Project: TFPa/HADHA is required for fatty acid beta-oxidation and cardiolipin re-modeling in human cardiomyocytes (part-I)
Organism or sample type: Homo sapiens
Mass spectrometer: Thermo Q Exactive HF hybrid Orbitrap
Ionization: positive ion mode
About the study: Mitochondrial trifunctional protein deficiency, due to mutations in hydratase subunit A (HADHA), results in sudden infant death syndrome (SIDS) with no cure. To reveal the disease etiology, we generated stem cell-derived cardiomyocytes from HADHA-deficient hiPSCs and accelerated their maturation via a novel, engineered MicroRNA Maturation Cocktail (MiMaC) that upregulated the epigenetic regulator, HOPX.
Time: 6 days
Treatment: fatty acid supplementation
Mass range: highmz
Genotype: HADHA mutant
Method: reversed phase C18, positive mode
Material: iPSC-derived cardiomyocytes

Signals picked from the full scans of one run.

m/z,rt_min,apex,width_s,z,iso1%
1941.5233,11.10,4.2e4,6,-,-
1740.8132,11.10,3.9e4,2,-,-
1920.4271,11.10,3.4e4,2,-,-
1840.5760,11.11,6.7e4,5,-,-
1828.5212,11.11,1.7e5,4,1,138
1803.5043,11.11,1.4e5,4,1,84
1689.5753,11.11,1.2e5,3,-,-
1812.5562,11.11,1.1e5,5,1,155
1888.4882,11.11,9.0e4,5,1,85
1772.7917,11.11,8.1e4,3,-,-
1832.5280,11.11,7.7e4,3,-,-
1746.7723,11.11,6.1e4,4,-,-
1912.5025,11.11,5.6e4,5,-,-
1763.5323,11.11,4.2e4,3,-,-
1859.5543,11.11,3.7e4,3,-,-
1806.5071,11.11,3.5e4,3,1,29
1843.6612,11.12,1.9e5,5,1,123
1854.5431,11.12,1.6e5,4,1,146
1786.5419,11.12,1.6e5,5,1,109
1761.5320,11.12,1.2e5,5,-,-
1914.5048,11.12,1.0e5,5,1,77
1838.5665,11.12,8.8e4,5,1,133
1796.8052,11.12,7.8e4,4,1,116
1770.8484,11.12,7.3e4,5,1,117
1880.5626,11.12,6.9e4,4,1,148
1723.5585,11.12,6.3e4,4,-,-
1973.4670,11.12,5.4e4,3,1,73
1744.8276,11.12,5.4e4,4,-,-
1971.4626,11.12,5.4e4,3,-,-
1917.5157,11.12,4.8e4,4,1,35
1939.5215,11.12,4.8e4,6,-,-
1864.5857,11.12,4.4e4,3,1,109
1796.8669,11.12,4.3e4,4,1,149
1945.4391,11.12,4.2e4,4,1,139
1998.4764,11.12,3.8e4,3,-,-
1740.8708,11.12,3.4e4,2,-,-
1942.5179,11.12,3.3e4,4,1,76
1908.5754,11.13,3.5e4,5,-,-
1752.5608,11.14,1.6e5,4,-,-
1845.6689,11.14,1.5e5,4,1,27
1778.5819,11.14,9.4e4,5,-,-
1913.5056,11.14,8.4e4,5,-,-
1729.5549,11.14,6.8e4,3,-,-
1755.5722,11.14,6.7e4,3,-,-
1940.5214,11.14,5.6e4,5,-,-
1972.4600,11.14,5.3e4,6,-,-
1869.6728,11.14,4.6e4,5,1,96
1696.5562,11.14,3.7e4,5,1,53
1948.4458,11.14,3.3e4,1,1,78
1726.5446,11.15,1.8e5,4,1,132
1700.5301,11.15,1.4e5,4,1,110
1302.0725,11.15,6.1e4,7,-,-
1674.5102,11.15,5.1e4,4,1,102
1469.0158,11.15,3.5e4,4,-,-
1938.5112,11.15,3.5e4,5,-,-
1753.5646,11.16,1.8e5,4,1,66
1728.5520,11.16,1.4e5,4,-,-
1874.6324,11.17,1.5e5,5,-,-
1300.0640,11.17,1.2e5,7,1,95
1779.5832,11.17,1.0e5,7,-,-
1804.5966,11.17,5.8e4,2,1,125
1326.0802,11.17,3.7e4,5,1,92
1830.6178,11.17,3.3e4,2,1,110
1588.4202,11.17,1.1e5,5,1,121
1562.4045,11.17,6.7e4,3,1,131
1614.4361,11.18,1.3e5,4,1,125
1354.2382,11.19,4.8e4,3,1,90
1406.2687,11.20,2.0e5,3,1,117
1642.4579,11.20,5.9e4,5,-,-
1401.3138,11.21,9.0e4,3,1,108
1328.2214,11.21,5.4e4,3,1,105
1375.2984,11.21,2.2e5,3,1,103
1640.4517,11.21,7.3e4,5,1,129
1410.3001,11.22,5.2e4,3,1,107
1436.2976,11.22,9.5e4,4,-,-
1702.5476,11.23,6.2e4,4,1,115
1693.4817,11.23,3.3e4,4,1,65
1520.3941,11.23,1.5e5,3,1,114
1548.4167,11.23,1.3e5,4,-,-
1651.4439,11.23,8.4e4,4,-,-
1574.4334,11.23,8.3e4,4,1,46
1666.4662,11.23,5.9e4,5,1,125
1546.4097,11.23,2.0e5,3,-,-
1646.4476,11.23,8.1e4,4,1,160
1754.5783,11.25,2.6e5,4,1,118
1806.6099,11.25,2.5e5,4,1,123
1547.4132,11.25,2.4e5,4,-,-
1648.4482,11.25,1.6e5,4,1,88
1900.6515,11.25,1.5e5,4,1,131
1728.5620,11.25,1.3e5,4,1,107
1572.4270,11.25,1.1e5,4,1,117
1926.6676,11.25,7.6e4,4,-,-
1549.4200,11.25,5.1e4,4,1,31
1775.6397,11.25,3.5e4,3,1,130
1780.5943,11.26,3.5e5,4,1,127
1661.5402,11.26,2.7e5,3,1,59
1875.6388,11.26,1.8e5,9,1,69
1928.6744,11.26,7.2e4,4,1,48
1652.4421,11.26,4.8e4,4,-,-
1655.5813,11.26,4.6e4,3,1,119
1681.5982,11.26,3.8e4,3,-,-
1895.6979,11.26,3.7e4,3,1,117
1660.5362,11.26,2.4e5,3,-,-
1686.5523,11.26,2.1e5,3,1,118
1634.5212,11.26,1.3e5,3,1,111
1927.6709,11.26,1.1e5,4,-,-
1712.5677,11.26,9.4e4,3,1,119
1832.6256,11.26,8.5e4,5,1,120
1663.5473,11.26,7.2e4,3,1,40
1784.6078,11.26,5.2e4,3,1,36
1232.0411,11.26,4.5e4,5,-,-
1682.6018,11.26,4.2e4,3,-,-
1810.6201,11.26,4.1e4,4,-,-
1352.0990,11.26,3.5e4,5,1,90
1258.0567,11.26,3.4e4,5,-,-
1233.0446,11.28,3.6e4,5,-,-
1834.6466,11.44,3.5e4,5,1,130
1721.4686,11.45,1.2e5,4,1,128
1328.0984,11.45,7.4e4,5,1,102
1276.0669,11.45,6.9e4,4,-,-
1720.4673,11.45,6.7e4,4,-,-
1808.6291,11.45,4.7e4,5,1,119
1251.3487,11.47,3.3e4,3,1,45
1904.6817,11.47,5.9e4,4,1,124
1852.6513,11.48,4.3e5,3,1,130
1795.6663,11.48,2.4e5,3,1,125
1878.6673,11.48,2.0e5,4,1,121
1821.6819,11.48,1.9e5,3,1,126
1769.6504,11.48,1.6e5,3,1,123
1748.5902,11.48,1.4e5,3,1,126
1302.0825,11.48,1.3e5,5,1,89
1847.6970,11.48,1.0e5,3,1,147
1277.0703,11.48,6.4e4,4,-,-
1873.7122,11.48,4.8e4,3,1,126
1743.6359,11.48,4.3e4,3,1,96
1592.4528,11.48,3.1e5,3,1,107
1644.4835,11.48,1.9e5,4,1,125
1670.4980,11.48,5.9e4,5,1,113
1782.6109,11.48,3.3e4,6,1,124
1574.4415,11.54,6.3e4,3,1,117
1548.4216,11.54,4.6e4,3,1,124
1495.2721,11.56,3.7e5,3,-,-
1437.1464,11.56,9.9e4,1,-,-
1456.2924,11.56,3.7e4,1,-,-
1884.6520,11.56,3.7e4,1,-,-
1522.3010,11.56,8.3e4,1,1,43
1421.3493,11.56,5.0e4,1,-,-
1496.2743,11.56,3.0e5,2,1,69
1504.2972,11.56,1.2e5,3,-,-
1499.2888,11.56,1.0e5,2,-,-
1506.3035,11.57,9.8e4,3,-,-
1442.3236,11.57,7.5e4,2,-,-
1420.3357,11.57,5.9e4,1,-,-
1455.2879,11.58,1.0e5,2,-,-
1501.9768,11.58,8.7e4,1,-,-
1453.2928,11.59,3.4e5,8,1,67
1877.7038,11.59,1.9e5,1,1,123
1787.1360,11.59,1.4e5,1,2,143
1430.3696,11.60,1.5e5,4,-,-
1432.0922,11.60,3.6e5,5,1,55
1446.3792,11.61,1.0e5,1,-,-
1434.1591,11.61,2.1e5,3,-,-
1368.3449,11.61,1.7e5,3,-,-
1546.4909,11.61,1.3e5,2,-,-
1571.5017,11.61,1.0e5,3,-,-
1442.3262,11.61,7.5e4,4,-,-
1452.2898,11.62,3.5e5,7,-,-
1436.1011,11.62,2.6e5,4,1,84
1436.1430,11.62,1.5e5,2,-,-
1419.3504,11.62,1.5e5,5,-,-
1572.5061,11.62,1.2e5,4,-,-
1455.2892,11.62,1.0e5,1,-,-
1800.4839,11.62,8.2e4,2,-,-
1547.4928,11.64,8.5e4,3,-,-
1545.4808,11.64,1.1e5,4,-,-
1577.4626,11.64,3.1e5,5,1,69
1550.4407,11.64,2.7e5,4,1,112
1436.1021,11.64,2.1e5,2,-,-
1405.3400,11.64,1.4e5,2,1,129
1436.1444,11.64,1.2e5,1,-,-
1794.4888,11.64,8.9e4,2,1,124
1459.3860,11.64,7.6e4,1,-,-
1496.2763,11.65,3.7e5,2,1,56
1504.2995,11.65,1.1e5,3,-,-
1420.3377,11.65,5.5e4,2,1,78
1498.2868,11.66,1.4e5,3,-,-
1407.3543,11.66,9.5e4,3,-,-
1438.1059,11.66,8.3e4,1,-,-
1494.2700,11.66,4.1e5,2,1,104
1576.4578,11.66,2.7e5,4,-,-
1552.4465,11.66,1.6e5,4,1,32
1505.3025,11.66,1.2e5,2,1,56
1410.3026,11.66,1.1e5,2,1,98
1436.5264,11.66,1.1e5,2,1,118
1602.4682,11.66,7.1e4,2,1,80
1579.4679,11.66,6.5e4,2,-,-
1521.2918,11.67,9.5e4,2,1,88
1613.1910,11.67,5.8e4,1,1,48
1610.1930,11.67,3.6e4,1,1,145
1483.3961,11.67,4.1e4,1,-,-
